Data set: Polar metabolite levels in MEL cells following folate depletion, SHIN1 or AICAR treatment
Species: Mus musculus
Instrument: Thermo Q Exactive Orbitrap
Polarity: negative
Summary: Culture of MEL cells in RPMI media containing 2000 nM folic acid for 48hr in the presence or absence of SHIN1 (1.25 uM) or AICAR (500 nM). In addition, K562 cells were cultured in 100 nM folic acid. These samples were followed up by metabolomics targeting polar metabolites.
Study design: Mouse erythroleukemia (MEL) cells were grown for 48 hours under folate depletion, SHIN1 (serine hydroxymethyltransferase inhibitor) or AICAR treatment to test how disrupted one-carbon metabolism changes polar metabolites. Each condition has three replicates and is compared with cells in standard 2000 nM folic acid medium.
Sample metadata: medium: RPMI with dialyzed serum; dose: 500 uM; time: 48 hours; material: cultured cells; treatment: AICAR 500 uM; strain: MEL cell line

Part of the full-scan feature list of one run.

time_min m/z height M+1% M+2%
7.90 233.030 3.7e6 9 -
7.90 347.042 1.4e6 - -
7.94 330.046 1.1e7 13 2
7.94 190.035 6.9e6 7 1
7.94 87.020 6.4e6 2 -
7.94 88.004 5.1e6 - -
8.01 130.014 5.8e6 4 -
8.01 163.024 1.8e6 - -
8.05 116.983 1.3e6 - -
8.09 88.004 1.4e7 2 -
8.09 261.025 1.3e7 9 2
8.09 249.042 8.5e6 9 2
8.09 287.021 4.4e6 12 -
8.09 202.035 2.7e6 - -
8.09 128.983 2.5e6 - -
8.09 103.003 2.2e6 - -
8.09 405.048 1.6e6 - -
8.09 323.042 1.4e6 10 -
8.13 317.032 2.6e7 12 3
8.13 316.035 6.5e6 - -
8.13 345.027 3.4e6 12 -
8.13 115.003 3.0e6 5 -
8.13 99.008 2.4e6 - -
8.13 287.051 2.0e6 - -
8.13 248.045 2.0e6 - -
8.13 133.014 1.5e6 - -
8.13 170.993 1.4e6 - -
8.13 204.998 1.4e6 - -
8.13 351.002 1.3e6 13 -
8.13 127.003 1.3e6 - -
8.13 204.014 1.3e6 - -
8.13 277.037 1.3e6 - -
8.13 355.011 1.3e6 - -
8.13 369.007 1.2e6 - -
8.13 808.120 1.1e6 27 -
8.17 173.009 2.9e8 7 1
8.17 142.998 1.9e7 6 -
8.17 154.998 7.6e6 6 -
8.17 129.019 4.8e6 6 -
8.17 116.983 2.3e6 - -
